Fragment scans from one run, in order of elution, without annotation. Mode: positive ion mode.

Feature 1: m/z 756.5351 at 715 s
226.950 180
320.154 215
535.319 157
584.393 134
647.445 413
648.451 157
685.427 180
697.506 127
711.383 133
756.531 999

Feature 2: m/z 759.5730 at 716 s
320.148 137
472.259 110
584.393 102
644.413 127
647.453 235
696.517 132
756.537 638
757.542 358
758.026 111
759.573 999

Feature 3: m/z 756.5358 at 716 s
256.133 204
274.144 93
320.149 350
321.147 91
584.389 263
644.412 145
647.447 239
696.517 153
697.521 97
756.536 999

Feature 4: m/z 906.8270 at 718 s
226.952 999
294.939 242
362.925 329
430.908 461
566.899 183
631.243 226
634.880 341
702.865 251
770.854 235
904.546 259

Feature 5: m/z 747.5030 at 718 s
205.086 172
226.954 243
251.088 146
688.514 147
689.513 135
709.383 338
710.384 155
744.534 258
745.537 162
747.499 999

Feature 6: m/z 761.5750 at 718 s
158.969 87
200.949 83
293.155 70
535.317 167
647.447 248
648.457 137
757.534 237
758.531 102
759.572 999
761.578 184

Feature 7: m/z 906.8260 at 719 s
226.952 999
362.929 298
430.913 275
498.904 204
566.884 178
581.220 151
631.256 300
634.869 338
702.864 147
770.849 230

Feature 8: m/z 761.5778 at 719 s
535.327 80
536.320 54
647.450 201
648.453 71
649.449 60
697.538 69
757.540 174
758.546 135
759.570 999
761.578 158

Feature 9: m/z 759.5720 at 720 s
320.150 56
535.325 84
644.410 48
647.449 254
648.449 59
696.513 41
756.535 469
757.026 123
757.537 393
759.573 999

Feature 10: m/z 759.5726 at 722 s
226.954 69
535.320 88
584.394 97
647.449 259
648.446 110
696.515 59
756.535 299
757.026 84
757.539 224
759.573 999

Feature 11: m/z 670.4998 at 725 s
158.965 296
226.950 339
316.115 171
362.921 175
430.911 162
432.921 183
447.252 199
558.373 292
559.380 222
670.498 999

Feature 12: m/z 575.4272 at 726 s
226.951 62
266.830 76
346.363 59
351.175 87
446.054 65
463.302 227
464.307 61
572.523 71
573.563 116
575.424 999

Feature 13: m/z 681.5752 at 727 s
158.964 774
217.120 564
226.952 999
270.974 403
362.929 427
363.933 362
540.698 500
549.886 379
588.309 370
675.483 370

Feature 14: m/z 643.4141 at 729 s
132.988 102
226.949 341
276.129 99
463.297 175
464.305 125
467.551 91
575.428 999
576.425 263
577.434 220
640.445 99

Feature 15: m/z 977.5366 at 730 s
226.953 999
362.924 364
430.908 222
466.533 481
631.254 187
838.838 162
905.661 216
909.535 222
910.545 212
977.548 179

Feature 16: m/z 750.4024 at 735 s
682.581 155
693.350 205
709.382 999
710.382 489
711.376 745
712.380 495
746.840 237
747.572 190
747.849 159
748.854 254

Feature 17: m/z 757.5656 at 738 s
432.255 124
515.380 138
516.387 135
645.448 170
646.450 161
647.438 220
647.492 133
712.381 388
713.382 214
757.566 999

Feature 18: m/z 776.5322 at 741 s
226.956 293
360.949 272
417.017 522
473.072 463
474.077 261
552.280 304
715.506 244
773.347 999
774.356 562
776.531 858

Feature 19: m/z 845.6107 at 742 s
226.955 61
279.085 95
297.095 58
673.467 70
785.592 136
786.606 61
842.652 141
843.610 69
843.648 94
845.611 999

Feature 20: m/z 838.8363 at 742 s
158.963 185
183.105 90
226.952 999
294.940 86
362.153 86
362.924 327
430.911 193
566.885 457
634.866 106
702.865 250

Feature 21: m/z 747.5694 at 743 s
693.350 36
709.382 999
710.386 353
711.381 222
747.579 25

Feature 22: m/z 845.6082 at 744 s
235.096 83
279.088 117
297.103 111
674.460 88
733.484 141
785.586 119
842.649 117
843.600 111
843.660 123
845.614 999

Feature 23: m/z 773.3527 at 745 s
158.963 586
226.952 738
362.927 254
417.010 235
418.012 178
430.914 296
473.075 899
498.904 273
566.888 301
773.356 999

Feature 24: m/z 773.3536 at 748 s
158.962 204
226.950 578
362.925 272
417.009 189
430.914 380
473.068 255
498.901 291
566.893 146
634.874 151
773.354 999

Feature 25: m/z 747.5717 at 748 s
693.349 32
695.348 20
709.381 999
710.384 354
711.380 247
712.382 32
747.579 20

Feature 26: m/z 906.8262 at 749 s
226.950 999
362.926 230
430.914 372
498.904 254
566.888 217
613.237 179
631.253 266
632.254 237
770.843 285
903.559 179

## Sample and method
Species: Cyanobacteria
Acquired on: maXis
Preparation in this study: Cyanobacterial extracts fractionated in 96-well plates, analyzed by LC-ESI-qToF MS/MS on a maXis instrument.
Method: LC-ESI-qToF MS/MS, maXis
Project: Cyanobacteria
